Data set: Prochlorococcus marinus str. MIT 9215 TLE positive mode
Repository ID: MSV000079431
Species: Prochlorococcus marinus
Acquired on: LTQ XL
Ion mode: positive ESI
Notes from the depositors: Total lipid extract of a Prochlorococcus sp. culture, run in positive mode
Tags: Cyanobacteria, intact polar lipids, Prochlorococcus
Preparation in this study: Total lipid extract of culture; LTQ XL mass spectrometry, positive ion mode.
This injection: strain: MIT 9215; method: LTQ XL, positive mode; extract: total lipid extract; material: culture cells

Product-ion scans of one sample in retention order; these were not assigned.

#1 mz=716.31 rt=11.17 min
    283.266 175
    284.290 79
    285.230 999
    309.227 548
    310.209 97
    311.244 90
    465.314 91
    493.315 21
    517.430 99
    518.455 548
    519.478 468
    535.307 167
    536.455 850
    537.332 516
    680.441 95
    681.422 120
    697.641 27
    698.485 43
    699.310 36

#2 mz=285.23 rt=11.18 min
    78.946 56
    80.955 305
    82.963 106
    84.977 105
    88.890 79
    94.973 477
    96.971 68
    103.073 63
    107.112 23
    109.018 379
    111.021 143
    121.067 47
    122.003 43
    123.029 305
    135.056 42
    137.134 265
    149.157 39
    167.064 32
    192.151 60
    193.211 101
    229.229 999

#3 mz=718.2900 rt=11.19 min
    283.195 48
    284.263 27
    285.276 999
    309.333 129
    310.271 100
    311.319 460
    467.241 99
    493.384 44
    519.480 58
    520.489 142
    521.457 236
    536.373 24
    537.179 133
    538.223 357
    539.209 597
    681.458 21
    682.425 43
    683.425 32
    699.275 25
    700.239 26
    701.081 20

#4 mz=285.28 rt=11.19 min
    80.924 382
    82.056 56
    82.939 142
    85.053 102
    88.935 64
    95.017 775
    96.051 54
    96.975 382
    99.051 56
    103.071 148
    109.104 586
    109.941 94
    110.926 286
    122.977 413
    137.085 292
    173.148 173
    193.173 121
    209.217 59
    211.186 526
    212.132 101
    229.210 999
    230.185 90

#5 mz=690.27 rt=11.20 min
    257.258 35
    281.201 45
    283.214 475
    284.204 88
    285.237 816
    286.323 91
    465.322 40
    467.311 70
    492.399 92
    493.531 273
    509.315 108
    510.813 999
    654.352 35
    655.525 32
    671.350 23
    672.241 36
    673.136 50

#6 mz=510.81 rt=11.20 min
    189.000 27
    191.097 200
    207.052 30
    209.261 176
    211.147 63
    227.153 113
    261.101 21
    264.231 31
    281.267 33
    282.337 172
    283.235 578
    284.308 302
    285.300 641
    286.309 93
    306.239 30
    399.258 27
    417.464 47
    418.400 264
    437.330 56
    491.561 173
    492.468 999
    493.446 515

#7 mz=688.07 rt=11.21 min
    281.298 321
    282.314 79
    283.304 313
    284.197 50
    285.296 125
    489.475 472
    490.416 290
    491.462 53
    507.319 999
    508.388 457
    509.289 182
    541.304 40
    569.214 49
    627.253 72
    628.334 93
    651.413 209
    652.399 43
    655.210 165
    656.131 73
    668.615 47
    669.264 284
    670.337 74

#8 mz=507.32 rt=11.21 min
    189.221 28
    198.963 26
    207.022 75
    223.221 31
    281.299 74
    283.256 82
    351.385 20
    377.340 45
    397.210 22
    398.355 25
    415.431 531
    433.468 151
    434.459 29
    471.482 46
    489.484 999
    490.495 369

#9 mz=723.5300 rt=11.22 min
    467.256 20
    469.285 999
    470.316 283
    471.416 20
    494.503 51
    495.312 337
    496.306 75

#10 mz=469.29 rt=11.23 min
    172.836 160
    185.020 780
    186.048 126
    201.041 86
    203.187 912
    241.129 999
    243.063 971
    244.191 51
    307.218 219
    315.354 71
    379.257 125
    413.208 182
    414.333 74
    425.332 246
    451.390 102

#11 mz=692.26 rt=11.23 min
    283.240 325
    284.257 253
    285.245 594
    286.245 420
    441.315 30
    465.334 95
    466.714 46
    467.349 365
    468.559 30
    469.451 144
    493.480 42
    494.475 258
    495.586 33
    510.458 56
    511.115 210
    512.074 999
    513.195 50
    656.640 79
    657.388 23
    672.750 24
    673.787 103

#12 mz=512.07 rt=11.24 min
    191.107 23
    209.108 79
    211.171 133
    211.938 25
    227.164 46
    257.260 60
    266.301 40
    283.333 930
    284.296 612
    285.280 768
    286.192 570
    311.233 33
    324.220 48
    493.671 544
    494.459 999

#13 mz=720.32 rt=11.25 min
    285.222 710
    286.242 472
    287.312 25
    311.251 497
    312.275 387
    467.312 336
    468.301 56
    469.314 559
    493.345 292
    494.286 33
    495.417 50
    521.571 92
    522.525 341
    538.327 46
    539.294 534
    540.175 999
    541.196 33
    684.416 53
    701.351 57
    702.099 33

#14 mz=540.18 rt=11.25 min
    211.067 125
    219.173 66
    229.270 104
    238.243 41
    256.167 39
    283.246 21
    285.266 759
    286.278 349
    293.244 29
    294.208 36
    311.284 999
    312.359 392
    330.251 22
    521.383 368
    522.596 960

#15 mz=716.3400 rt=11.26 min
    283.199 160
    284.188 31
    285.208 999
    309.231 450
    310.282 48
    311.301 89
    517.492 75
    518.468 300
    519.467 376
    535.456 94
    536.470 567
    537.367 541
    680.522 56
    681.531 101
    697.779 25
    698.435 40

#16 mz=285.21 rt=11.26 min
    80.963 343
    83.039 93
    93.012 35
    94.997 619
    95.929 46
    97.022 156
    98.996 49
    103.014 73
    109.066 565
    110.994 158
    112.962 99
    116.990 43
    123.095 400
    135.138 69
    136.973 260
    144.971 26
    191.034 34
    209.195 25
    210.022 67
    211.073 275
    229.182 999
    267.182 29

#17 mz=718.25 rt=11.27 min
    283.147 40
    284.170 24
    285.244 999
    286.341 221
    309.274 171
    310.264 90
    311.260 405
    467.378 70
    493.358 30
    519.432 119
    520.502 157
    521.557 201
    536.184 24
    537.225 248
    538.303 325
    539.183 475
    681.542 28
    682.501 49
    699.975 39

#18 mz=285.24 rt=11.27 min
    79.031 51
    80.981 277
    82.938 59
    85.012 84
    89.038 58
    94.920 647
    95.938 108
    97.030 230
    102.936 131
    108.980 417
    110.006 45
    111.081 166
    117.046 47
    123.066 595
    137.110 248
    138.027 52
    151.168 72
    193.128 76
    211.071 608
    212.130 39
    229.189 999
    230.262 208

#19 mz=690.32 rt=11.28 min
    281.230 42
    282.310 39
    283.188 586
    284.330 100
    285.242 999
    286.305 74
    465.408 28
    467.369 49
    491.478 24
    492.586 83
    493.481 295
    509.385 147
    510.237 308
    511.108 952
    654.430 39
    655.454 41
    671.357 24
    672.275 49
    673.152 52

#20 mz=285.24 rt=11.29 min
    80.896 216
    83.003 56
    84.948 81
    94.900 488
    95.986 62
    96.932 252
    99.108 72
    102.981 145
    109.054 447
    110.085 52
    111.041 209
    121.024 63
    123.104 385
    135.018 82
    137.025 219
    151.026 49
    167.193 54
    192.063 128
    193.225 78
    210.129 55
    211.176 451
    229.242 999

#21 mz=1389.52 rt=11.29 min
    491.522 172
    538.863 225
    687.290 167
    688.260 159
    689.342 238
    690.249 167
    691.379 309
    692.134 164
    693.524 199
    716.215 294
    717.702 307
    718.669 179
    719.549 268
    721.600 171
    723.540 747
    724.547 999
    725.576 813
    726.614 199
    1249.603 152
    1343.922 151
    1362.310 306
    1369.788 183

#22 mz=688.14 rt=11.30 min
    281.178 274
    282.232 116
    283.199 495
    284.207 89
    285.295 213
    489.421 439
    490.417 446
    491.411 169
    506.697 128
    507.400 999
    508.429 917
    509.408 301
    569.298 163
    627.352 176
    628.351 189
    651.465 147
    652.312 137
    655.203 275
    656.310 181
    668.569 80
    669.280 444
    670.282 233

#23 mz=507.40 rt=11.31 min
    222.904 44
    224.239 47
    281.243 94
    283.155 173
    285.304 30
    293.262 21
    335.297 37
    351.396 35
    405.125 45
    415.466 322
    416.405 123
    433.373 145
    434.494 68
    471.148 34
    472.579 26
    489.435 999
    490.309 375

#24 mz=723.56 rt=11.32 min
    469.342 999
    470.361 292
    471.318 22
    493.367 22
    495.237 362
    496.349 90

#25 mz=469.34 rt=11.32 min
    143.045 40
    185.085 999
    203.166 344
    211.209 40
    241.104 576
    241.963 51
    243.111 958
    244.130 42
    251.226 50
    258.979 131
    413.029 115
    451.223 67

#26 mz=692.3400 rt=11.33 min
    283.229 338
    284.249 268
    285.267 660
    286.248 499
    287.288 21
    441.452 25
    465.330 137
    467.258 440
    468.311 23
    469.302 194
    493.465 79
    494.452 328
    495.432 60
    509.896 21
    510.534 35
    511.219 262
    512.146 999
    513.279 43
    656.520 50
    657.265 39
    673.377 61
    674.009 83

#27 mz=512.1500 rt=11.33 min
    191.155 33
    192.187 22
    209.185 58
    210.240 78
    211.253 66
    212.233 53
    227.207 94
    257.299 26
    283.284 424
    284.267 263
    285.307 720
    286.298 307
    493.577 185
    494.529 999

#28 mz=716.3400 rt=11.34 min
    283.237 169
    285.166 999
    309.223 424
    310.208 68
    311.324 74
    465.292 65
    493.241 29
    517.430 92
    518.474 439
    519.503 324
    535.526 209
    536.518 785
    537.377 428
    680.419 64
    681.461 109
    698.277 46
    699.265 45

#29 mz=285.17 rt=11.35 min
    78.968 58
    80.939 374
    83.009 79
    88.881 35
    94.953 550
    97.033 155
    99.037 22
    109.002 442
    111.096 158
    116.962 39
    120.833 43
    123.126 258
    136.071 21
    137.029 114
    139.082 31
    144.977 36
    151.066 56
    193.139 42
    194.232 30
    209.246 56
    211.188 436
    229.232 999

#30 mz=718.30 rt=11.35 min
    283.219 39
    285.225 999
    286.242 209
    309.255 122
    310.258 96
    311.298 480
    467.323 74
    493.350 40
    519.527 74
    520.471 128
    521.434 236
    537.223 162
    538.301 297
    539.273 557
    681.432 22
    682.449 39
    683.482 27

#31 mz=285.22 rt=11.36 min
    80.945 231
    82.984 69
    84.976 51
    92.889 27
    95.008 620
    96.106 67
    96.986 149
    102.983 82
    108.983 335
    110.003 26
    111.053 199
    117.067 36
    123.042 340
    125.039 33
    136.957 186
    145.056 32
    151.119 27
    193.183 61
    211.090 427
    212.059 65
    229.150 999
    230.138 160

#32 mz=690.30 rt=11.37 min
    257.245 28
    281.165 42
    283.246 484
    284.291 71
    285.237 910
    286.213 68
    465.320 36
    467.312 56
    493.543 267
    509.523 138
    511.005 999
    654.510 27
    655.509 38
    671.611 35
    672.379 37
    673.112 54

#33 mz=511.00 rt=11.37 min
    155.078 25
    192.230 28
    209.242 212
    211.191 170
    227.261 73
    229.129 188
    281.276 79
    283.339 541
    284.280 226
    285.264 700
    286.319 55
    320.263 21
    384.208 21
    417.467 41
    418.346 256
    435.945 52
    492.523 999
    493.512 918

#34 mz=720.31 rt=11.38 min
    285.203 757
    286.255 411
    311.304 543
    312.267 336
    467.280 240
    468.268 41
    469.293 489
    493.336 239
    494.328 26
    495.376 49
    521.494 96
    522.510 295
    538.541 134
    539.160 334
    540.065 999
    684.559 49
    700.563 37
    701.724 78

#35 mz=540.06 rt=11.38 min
    163.028 29
    212.076 79
    219.225 69
    220.163 106
    228.041 34
    229.162 231
    237.036 57
    238.015 54
    255.266 38
    285.296 733
    286.213 580
    311.271 999
    312.301 732
    427.389 25
    521.647 732
    522.562 811

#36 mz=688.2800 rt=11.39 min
    281.205 305
    282.299 109
    283.237 311
    285.280 243
    489.482 280
    490.505 491
    491.552 133
    507.456 312
    508.491 999
    509.436 262
    541.287 117
    569.232 169
    600.362 97
    627.208 202
    628.239 289
    629.234 137
    652.422 148
    655.192 456
    656.151 210
    659.263 291
    669.242 542
    670.286 346

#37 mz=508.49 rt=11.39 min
    186.855 37
    190.190 22
    195.078 32
    205.146 20
    207.153 23
    282.097 276
    283.210 95
    284.181 103
    288.140 30
    336.288 54
    347.671 28
    364.208 22
    378.197 32
    391.473 25
    434.235 206
    471.558 21
    472.576 119
    479.201 37
    489.478 276
    490.420 999
    492.120 85

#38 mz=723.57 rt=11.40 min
    469.307 999
    470.306 294
    471.269 20
    494.513 48
    495.379 350
    496.395 102

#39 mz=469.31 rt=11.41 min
    143.068 95
    184.970 942
    200.949 24
    203.071 187
    212.258 43
    241.111 998
    242.120 100
    243.181 999
    244.030 81
    251.274 43
    259.192 200
    260.038 164
    333.217 68
    337.257 31
    365.343 25
    413.196 102

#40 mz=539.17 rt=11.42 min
    211.223 81
    217.174 51
    229.278 102
    237.186 85
    277.174 96
    281.081 128
    282.075 68
    283.079 202
    285.147 456
    286.190 50
    309.182 150
    310.250 86
    311.289 351
    445.389 165
    446.392 63
    479.259 123
    504.923 139
    506.083 73
    519.456 311
    520.806 999
    521.668 465
    524.317 44

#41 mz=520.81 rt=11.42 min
    177.163 144
    211.189 97
    237.246 425
    267.103 140
    281.057 606
    282.101 138
    283.097 912
    285.015 108
    286.286 91
    348.381 62
    365.978 88
    417.242 74
    445.035 222
    445.706 396
    446.385 411
    447.478 133
    464.446 68
    489.211 62
    501.507 66
    502.442 90
    503.556 135
    505.029 999

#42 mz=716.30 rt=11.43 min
    283.206 222
    284.201 96
    285.279 999
    309.247 513
    310.362 104
    311.251 90
    465.224 80
    493.504 30
    517.690 144
    518.517 512
    519.563 347
    535.299 166
    536.426 961
    537.323 606
    655.367 27
    663.335 28
    680.496 108
    681.483 87
    697.294 30
    698.406 97
    699.251 28

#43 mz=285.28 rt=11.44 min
    78.979 22
    81.024 38
    84.986 57
    88.920 23
    94.949 477
    97.057 145
    109.079 389
    110.982 161
    113.084 58
    123.093 244
    137.067 102
    149.044 60
    192.203 50
    193.122 48
    210.938 297
    229.217 999

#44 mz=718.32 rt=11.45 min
    283.262 31
    285.259 978
    309.296 98
    311.366 486
    467.363 52
    493.510 28
    519.445 43
    520.470 112
    521.471 296
    536.730 52
    537.345 50
    538.904 999
    681.731 21
    682.494 38
    683.408 31
    699.872 23
    700.828 51

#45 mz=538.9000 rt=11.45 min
    211.195 129
    217.278 56
    218.153 21
    229.256 228
    234.998 57
    255.229 46
    283.154 39
    285.218 790
    291.335 37
    309.306 179
    310.158 73
    311.357 767
    428.338 38
    446.515 23
    464.492 24
    519.574 312
    520.484 670
    521.519 999

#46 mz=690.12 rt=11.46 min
    257.300 32
    281.258 32
    283.118 702
    285.264 999
    286.308 141
    465.268 144
    467.420 317
    492.425 122
    493.478 312
    509.313 267
    510.346 543
    511.126 809
    549.680 36
    631.271 35
    654.005 41
    654.968 44
    657.228 59
    658.268 48
    661.121 33
    671.422 140
    672.570 82
    673.368 58

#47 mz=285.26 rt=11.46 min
    80.908 239
    82.041 74
    93.007 35
    95.013 400
    96.942 92
    103.004 40
    106.889 44
    109.084 283
    122.059 75
    123.089 113
    124.166 38
    137.009 135
    145.187 41
    150.130 40
    151.063 50
    192.004 66
    192.897 130
    210.199 47
    211.259 251
    227.132 99
    229.208 999
    230.150 99

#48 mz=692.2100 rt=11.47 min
    283.216 361
    284.230 266
    285.202 640
    286.337 478
    465.322 109
    467.363 408
    468.363 22
    469.333 190
    493.480 92
    494.465 321
    510.445 70
    511.179 310
    512.096 999
    656.516 40
    657.373 58
    673.327 91
    674.104 75

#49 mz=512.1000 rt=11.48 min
    142.943 24
    149.060 55
    191.207 63
    191.989 120
    193.114 28
    194.249 20
    209.230 156
    211.111 162
    212.114 32
    227.255 160
    229.126 242
    229.955 31
    265.086 43
    283.159 843
    284.245 440
    285.159 932
    286.350 826
    311.381 26
    493.524 593
    494.569 999

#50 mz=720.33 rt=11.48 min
    285.262 628
    286.215 428
    311.241 416
    312.340 347
    467.310 274
    468.465 44
    469.328 484
    493.318 246
    494.419 31
    495.277 57
    521.496 94
    522.479 250
    538.321 69
    539.127 418
    540.109 999
    684.448 57
    700.383 20
    701.213 33
    701.938 76

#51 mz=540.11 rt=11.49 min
    211.180 136
    212.028 44
    220.262 34
    229.121 161
    230.270 77
    237.268 118
    238.230 25
    255.229 122
    256.144 69
    285.176 999
    286.190 562
    294.318 26
    311.352 842
    312.295 581
    447.818 30
    448.484 26
    503.448 23
    521.629 682
    522.591 940

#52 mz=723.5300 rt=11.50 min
    468.387 31
    469.321 999
    470.325 289
    493.308 23
    495.193 398
    496.401 93
    663.326 22

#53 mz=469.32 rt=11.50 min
    185.035 586
    201.159 23
    203.158 161
    241.061 277
    243.134 999
    244.181 22
    259.128 177
    308.335 23
    332.890 28
    365.262 96
    413.193 77
    440.407 59
    451.374 38

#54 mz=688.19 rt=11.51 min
    281.241 245
    432.052 233
    489.401 292
    490.524 303
    507.450 536
    508.447 484
    541.306 318
    569.319 333
    570.190 195
    601.283 171
    627.405 585
    628.279 538
    629.354 219
    631.359 149
    641.440 224
    652.336 205
    655.306 837
    656.304 352
    659.321 368
    668.638 328
    669.276 999
    670.232 403

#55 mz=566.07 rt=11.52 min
    309.309 192
    311.306 224
    359.293 570
    417.203 492
    453.359 194
    504.294 228
    505.318 499
    506.300 533
    507.270 232
    509.309 325
    520.288 314
    521.347 310
    522.468 196
    535.188 215
    536.194 183
    537.338 182
    538.272 273
    539.295 207
    546.718 306
    547.474 999
    548.530 864
    549.493 363

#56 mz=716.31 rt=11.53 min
    283.255 213
    285.258 782
    309.183 559
    310.208 101
    311.301 94
    446.133 21
    465.441 76
    493.240 64
    500.505 37
    517.584 170
    518.477 779
    519.471 467
    535.563 284
    536.461 999
    537.358 514
    655.378 40
    680.415 125
    681.508 126
    683.343 40
    697.686 109
    698.623 52
    699.577 26

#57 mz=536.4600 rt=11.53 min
    163.108 44
    233.069 87
    235.109 104
    237.283 49
    285.223 132
    309.371 158
    352.412 87
    362.292 42
    392.462 45
    420.439 39
    426.321 84
    438.657 44
    443.510 288
    444.522 620
    445.709 68
    447.535 48
    461.347 105
    462.474 387
    500.387 40
    517.600 357
    518.508 999
    519.511 398

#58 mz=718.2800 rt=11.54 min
    283.267 33
    285.201 999
    286.214 180
    309.207 138
    310.284 93
    311.273 577
    467.332 60
    493.426 36
    519.680 57
    520.683 132
    521.572 252
    537.390 162
    538.918 919
    682.440 40
    683.515 28
    699.154 26
    700.177 41
    701.133 29

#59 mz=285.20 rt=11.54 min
    78.911 41
    82.926 69
    85.030 62
    88.952 66
    94.926 608
    96.016 68
    97.055 272
    102.962 81
    108.995 587
    111.095 224
    116.884 64
    123.081 400
    130.903 41
    135.114 41
    137.133 230
    138.055 49
    151.108 70
    193.191 94
    211.160 503
    212.178 33
    229.153 999
    230.279 188

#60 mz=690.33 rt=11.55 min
    281.223 24
    282.323 29
    283.292 526
    285.168 929
    286.189 39
    311.294 22
    465.335 33
    467.348 60
    492.407 39
    493.515 304
    509.134 39
    510.888 999
    655.482 41
    671.190 33
    672.129 41
    672.959 51
